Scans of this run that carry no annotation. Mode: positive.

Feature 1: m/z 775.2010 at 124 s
mz = [775.199,678.234,677.232,658.132,507.231,447.196,431.131,282.085,264.076,256.074,254.095,233.076,181.045,104.039]
ab = [999,122,364,228,105,97,216,204,102,107,146,104,104,109]

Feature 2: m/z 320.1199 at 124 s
mz = [320.117,303.097,264.115,263.105,166.063,156.060,155.058,129.083,128.067,127.066,120.060,86.079,84.063,84.025]
ab = [167,52,100,462,65,86,684,128,91,999,95,145,53,82]

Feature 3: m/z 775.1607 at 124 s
mz = [775.160,677.196,659.099,658.098,576.227,507.201,431.106,417.145,264.064,254.081,238.051,233.066,153.043,104.033]
ab = [999,332,118,305,124,129,140,102,153,245,99,113,103,120]

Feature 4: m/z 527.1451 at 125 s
mz = [527.146,430.182,429.181,428.090,396.072,330.125,312.114,299.062,266.116,229.088,203.075,201.097,183.086,86.079]
ab = [540,155,706,170,199,222,254,309,269,490,239,999,206,160]

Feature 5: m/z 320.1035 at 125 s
mz = [320.103,303.079,302.096,264.095,263.092,156.055,155.050,131.029,129.074,128.063,127.059,120.054,102.030,86.073]
ab = [291,88,44,106,503,92,720,47,72,52,999,143,51,112]

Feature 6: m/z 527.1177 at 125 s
mz = [527.117,429.159,428.067,330.107,312.100,299.046,266.102,229.077,203.064,201.085,183.077,102.031,86.075,84.021]
ab = [636,756,175,213,220,311,252,393,309,999,353,309,156,171]

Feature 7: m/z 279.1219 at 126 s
mz = [256.105,231.098,230.095,212.089,210.111,208.110,185.120,183.105,129.067,117.041,116.038,86.069,84.054,84.018]
ab = [91,43,256,48,33,72,51,35,348,40,999,184,245,55]

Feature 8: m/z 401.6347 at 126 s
mz = [396.170,299.139,281.133,261.064,245.076,244.072,227.048,181.089,155.078,147.039,136.040,130.015,129.068,84.054]
ab = [122,227,87,106,111,999,173,98,87,386,326,209,282,536]

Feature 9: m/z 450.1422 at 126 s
mz = [450.142,432.136,414.129,396.122,379.120,378.116,367.123,366.119,288.124,253.060,230.085,212.080,164.065,86.069]
ab = [98,253,165,579,92,478,132,999,92,230,417,89,95,160]

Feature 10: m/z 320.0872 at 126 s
mz = [320.086,303.063,264.085,263.076,166.045,156.045,155.043,129.067,127.053,120.049,110.038,86.069,84.053,84.020]
ab = [262,63,98,445,69,108,999,51,872,67,81,100,73,62]

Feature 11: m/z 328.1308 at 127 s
mz = [328.131,229.089,214.099,213.099,212.088,211.083,186.112,185.110,183.095,117.036,116.032,104.018,86.065,84.050]
ab = [106,117,66,426,39,177,85,680,231,72,999,60,374,43]

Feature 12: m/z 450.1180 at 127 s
mz = [450.116,432.114,414.110,396.101,378.095,367.100,366.099,288.109,261.048,253.044,230.073,164.057,110.036,86.066]
ab = [101,268,178,548,493,172,999,112,111,231,548,146,107,202]

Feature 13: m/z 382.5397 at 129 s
mz = [363.038,342.051,315.031,258.974,244.071,217.046,195.983,194.999,185.019,167.014,147.052,110.023,102.009,84.005]
ab = [207,146,137,289,999,209,264,251,146,387,157,220,152,187]

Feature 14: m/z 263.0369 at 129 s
mz = [263.038,121.032,120.029,117.024,116.020,103.008]
ab = [282,83,999,43,685,59]

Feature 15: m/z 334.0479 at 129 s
mz = [334.049,264.040,263.037,205.017,187.996,169.993,169.029,166.020,146.000,142.047,141.044,120.030,118.015,86.056]
ab = [229,139,999,48,167,21,371,65,43,24,282,70,36,42]

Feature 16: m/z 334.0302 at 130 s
mz = [334.029,264.025,263.023,205.006,187.986,187.023,169.983,169.021,166.009,145.992,141.036,120.023,118.009,86.053]
ab = [259,155,999,32,118,26,32,367,38,39,302,77,26,48]

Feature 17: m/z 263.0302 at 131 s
mz = [263.030,121.029,120.026,117.021,116.018,110.020,103.004]
ab = [230,83,999,29,814,37,48]

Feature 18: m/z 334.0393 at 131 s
mz = [334.037,264.032,263.030,219.043,215.048,187.990,187.066,169.025,166.014,141.040,120.026,110.019,86.054,84.003]
ab = [296,172,999,123,82,102,153,337,57,330,176,83,290,51]

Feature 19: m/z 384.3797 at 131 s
mz = [363.029,315.022,296.039,266.016,259.027,248.996,244.065,217.027,167.010,155.025,110.021,101.022,86.054,84.003]
ab = [674,363,226,311,185,153,214,345,133,311,999,213,247,312]

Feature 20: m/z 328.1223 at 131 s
mz = [328.123,244.089,230.085,229.083,216.075,215.071,211.077,197.065,185.107,169.078,116.030,104.014,86.063,84.048]
ab = [289,29,126,999,29,333,33,112,30,88,65,37,162,31]

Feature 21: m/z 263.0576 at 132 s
mz = [263.057,129.061,121.042,120.039,117.030,116.029,103.015,86.061,84.049]
ab = [302,25,79,999,27,718,55,20,37]

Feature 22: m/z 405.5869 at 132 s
mz = [391.079,244.054,233.092,181.040,147.027,146.995,136.029,129.058,120.039,119.006,110.031,91.020,86.063,84.048]
ab = [79,405,113,112,120,107,999,245,160,103,79,98,176,119]

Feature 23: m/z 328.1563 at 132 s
mz = [328.156,230.109,229.106,215.094,213.114,197.086,185.123,169.096,86.072]
ab = [220,122,999,51,23,127,58,81,74]

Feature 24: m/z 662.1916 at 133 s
mz = [662.191,419.119,391.131,328.157,306.058,278.068,249.046,245.079,244.078,229.106,223.035,221.056,176.043,147.042]
ab = [999,266,138,306,377,83,503,75,697,172,80,436,141,120]

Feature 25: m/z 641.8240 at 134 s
mz = [641.824,533.769,485.742,485.242,397.167,315.174,314.172,269.107,266.124,235.119,217.117,166.058,155.089,110.066]
ab = [717,126,115,206,236,166,999,492,127,200,470,151,120,190]

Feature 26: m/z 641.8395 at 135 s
mz = [641.838,485.754,485.253,397.176,363.188,315.181,314.179,269.113,252.085,235.124,217.122,166.062,155.094,110.069]
ab = [590,113,178,196,99,198,999,297,110,182,423,124,109,170]

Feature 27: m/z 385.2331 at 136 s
mz = [385.232,363.167,328.214,315.142,268.157,240.162,217.110,215.131,183.141,155.073,127.078,110.062,101.062,86.087]
ab = [195,179,73,94,383,340,105,168,84,999,598,190,70,311]

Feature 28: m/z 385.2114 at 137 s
mz = [385.211,272.136,269.146,268.141,240.149,215.118,171.094,156.067,155.065,128.073,127.071,116.055,110.056,86.082]
ab = [137,126,57,383,286,429,54,77,999,55,708,82,112,221]

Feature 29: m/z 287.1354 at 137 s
mz = [217.114,215.111,214.109,197.083,186.117,169.091,155.065,142.081,127.071,120.065,117.058,116.055,112.071,86.082]
ab = [47,71,564,60,214,158,69,331,128,154,94,999,126,59]

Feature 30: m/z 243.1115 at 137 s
mz = [243.112,225.103,217.111,198.111,197.109,152.088,133.089,132.086,120.067,110.056,87.084,86.082,85.031,84.030]
ab = [466,51,36,103,817,29,62,999,82,40,62,879,43,584]

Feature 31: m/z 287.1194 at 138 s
mz = [215.100,214.097,197.070,186.106,169.080,155.055,142.073,127.063,120.059,117.052,116.049,113.049,112.065,86.077]
ab = [64,586,56,217,162,103,313,141,190,77,999,76,153,67]

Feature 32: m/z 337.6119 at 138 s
mz = [268.111,262.072,261.070,245.082,244.079,233.081,227.056,171.076,147.043,144.087,143.085,136.043,130.019,84.020]
ab = [52,34,121,106,999,200,93,182,213,61,756,109,163,69]

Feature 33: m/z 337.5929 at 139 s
mz = [261.057,245.068,244.065,233.067,229.095,227.043,171.065,147.035,144.081,143.077,136.037,130.012,120.045,84.015]
ab = [143,121,999,195,99,119,259,181,71,913,108,94,112,66]

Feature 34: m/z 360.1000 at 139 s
mz = [360.101,264.074,263.071,247.050,246.067,245.065,229.094,218.080,217.076,120.045,116.036,104.020,86.067,84.016]
ab = [195,38,270,27,89,618,174,125,999,364,395,39,74,29]

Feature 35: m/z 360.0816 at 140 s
mz = [360.083,263.056,245.051,230.085,229.082,229.028,218.069,217.064,201.041,181.038,120.038,116.029,104.014,86.063]
ab = [360,56,125,124,999,116,29,192,106,31,78,71,203,34]

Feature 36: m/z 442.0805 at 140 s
mz = [253.052,245.000,231.023,217.013,203.037,185.032,181.000,140.023,129.057,116.029,110.031,102.017,86.063,84.011]
ab = [216,339,213,235,843,245,214,196,425,999,973,405,725,635]

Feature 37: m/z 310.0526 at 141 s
mz = [286.060,245.061,245.040,244.075,226.070,217.052,147.054,130.034,129.050,120.031,106.003,105.010,104.009,84.043]
ab = [68,136,118,999,97,164,177,106,89,171,43,40,805,155]

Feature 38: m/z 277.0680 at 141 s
mz = [245.041,244.038,227.018,212.067,211.065,197.054,183.079,169.067,147.018,129.997,129.050,86.057,84.042,84.006]
ab = [138,753,421,127,999,217,511,238,281,665,129,931,127,509]

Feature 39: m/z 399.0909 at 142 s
mz = [348.079,230.058,229.056,215.046,183.069,171.036,143.053,86.053]
ab = [28,101,999,105,31,51,105,71]

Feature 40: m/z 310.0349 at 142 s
mz = [278.995,251.009,245.060,245.037,244.061,217.037,147.044,130.026,129.041,120.024,104.002,86.053,84.038,84.001]
ab = [148,194,138,192,999,137,123,133,154,313,968,162,262,138]

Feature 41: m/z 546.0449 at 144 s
mz = [431.032,377.020,376.016,300.055,279.007,272.037,268.043,262.006,261.004,233.021,215.039,143.048,136.010,116.012]
ab = [69,174,999,71,96,67,154,108,699,431,244,113,247,173]

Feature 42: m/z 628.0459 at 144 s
mz = [628.048,416.033,415.031,283.995,243.022,214.020,197.036,186.984,186.037,169.017,159.001,155.007,141.034,127.023]
ab = [84,183,999,138,43,40,37,35,98,39,28,145,34,78]

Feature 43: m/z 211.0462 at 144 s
mz = [211.046,184.068,183.063,155.080,155.005,153.999,152.992,138.061,137.001,127.023,114.032,98.009,87.052,86.050]
ab = [999,13,110,29,11,146,23,59,6,12,29,70,7,137]

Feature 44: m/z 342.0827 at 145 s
mz = [342.083,230.051,229.049,211.045,183.063,86.050]
ab = [214,125,999,105,81,121]

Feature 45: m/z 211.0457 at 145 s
mz = [211.046,194.027,184.067,183.064,166.043,155.079,155.004,154.000,138.059,127.022,122.027,114.035,98.010,86.050]
ab = [999,16,10,94,9,35,24,134,53,24,8,36,80,177]

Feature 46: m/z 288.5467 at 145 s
mz = [252.037,251.034,224.053,223.052,206.033,178.050,161.031,137.999,117.016,116.012,111.017,110.015,86.050,83.015]
ab = [70,451,54,410,34,230,39,38,52,825,68,999,293,34]

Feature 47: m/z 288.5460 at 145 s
mz = [252.036,251.034,224.053,223.051,206.032,178.049,161.032,137.999,117.015,116.012,111.017,110.015,86.050,83.015]
ab = [66,389,49,379,32,270,39,38,42,679,62,999,229,36]

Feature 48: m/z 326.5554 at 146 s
mz = [310.070,245.019,244.016,226.997,213.060,197.036,191.057,186.080,185.077,169.053,147.005,129.985,86.050,83.998]
ab = [139,122,999,145,184,160,43,42,410,216,207,129,305,63]

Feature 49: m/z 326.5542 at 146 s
mz = [311.072,310.069,245.018,244.015,226.997,213.060,197.035,186.079,185.077,169.052,147.004,129.985,86.049,83.998]
ab = [35,151,125,999,160,194,162,47,454,275,257,173,370,81]

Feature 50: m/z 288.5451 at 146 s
mz = [252.035,251.033,224.053,223.050,183.061,178.048,161.032,137.998,117.014,116.012,111.017,110.014,86.049,83.014]
ab = [74,501,57,425,39,248,56,41,54,841,58,999,258,31]

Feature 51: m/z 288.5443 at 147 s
mz = [252.035,251.032,224.052,223.050,178.048,161.030,137.997,117.014,116.011,111.016,110.014,95.010,86.049,83.015]
ab = [78,442,51,364,240,44,34,44,730,52,999,37,218,32]

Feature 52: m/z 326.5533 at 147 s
mz = [310.067,245.017,244.014,226.995,213.059,197.035,191.055,186.079,185.076,169.052,147.004,129.984,86.049,83.998]
ab = [132,119,999,158,181,157,40,48,403,258,233,153,379,78]

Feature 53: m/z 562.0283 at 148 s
mz = [562.028,361.029,360.027,333.988,315.984,230.049,229.046,203.006,185.003,175.023,157.020,140.996,130.021,103.998]
ab = [42,25,156,22,95,123,999,77,120,78,27,38,120,136]

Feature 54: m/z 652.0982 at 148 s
mz = [652.098,441.046,440.045,427.056,409.090,310.067,245.015,244.013,213.058,197.034,185.076,169.051,147.003,129.984]
ab = [195,102,402,172,177,106,103,999,102,98,101,156,146,54]

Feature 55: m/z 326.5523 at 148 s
mz = [310.067,245.002,244.014,226.995,217.024,213.059,197.034,185.076,169.051,147.003,129.983,128.042,86.049,83.999]
ab = [136,196,999,236,130,168,150,496,295,277,167,331,513,150]

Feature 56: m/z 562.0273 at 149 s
mz = [562.026,361.027,360.027,315.984,286.043,230.048,229.045,203.005,185.003,175.023,157.020,140.995,130.020,103.998]
ab = [36,28,132,94,32,104,999,72,95,71,31,27,89,124]

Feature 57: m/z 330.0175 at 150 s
mz = [268.037,245.999,244.998,226.995,217.029,194.028,171.029,169.013,147.986,143.046,141.030,120.019,102.001,83.997]
ab = [359,129,999,112,596,113,206,161,198,330,143,406,117,155]

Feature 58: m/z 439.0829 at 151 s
mz = [439.083,327.054,326.052,230.047,229.044,213.020,212.044,211.042,195.017,184.061,183.059,125.990,98.007,86.049]
ab = [314,137,999,79,563,25,51,571,21,26,341,81,85,164]

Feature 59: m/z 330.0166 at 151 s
mz = [268.035,246.005,244.997,226.994,217.028,171.029,147.987,143.045,129.983,120.019,116.010,102.001,86.049,83.997]
ab = [269,117,999,122,406,273,144,202,101,349,181,98,232,103]

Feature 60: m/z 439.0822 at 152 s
mz = [439.083,327.054,326.052,230.046,229.044,212.044,211.041,184.062,183.059,125.990,98.006,86.048]
ab = [323,147,999,66,570,43,631,30,322,72,77,174]

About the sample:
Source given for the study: Homo sapiens
Mass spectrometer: maXis
Material: culture supernatant
Setting: aerobic
Extract: SPE, 100% methanol elution
Medium: tryptic soy broth
Strain: Rhodococcus erythropolis SK121
Method: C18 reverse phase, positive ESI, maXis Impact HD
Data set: HMP cultures full set
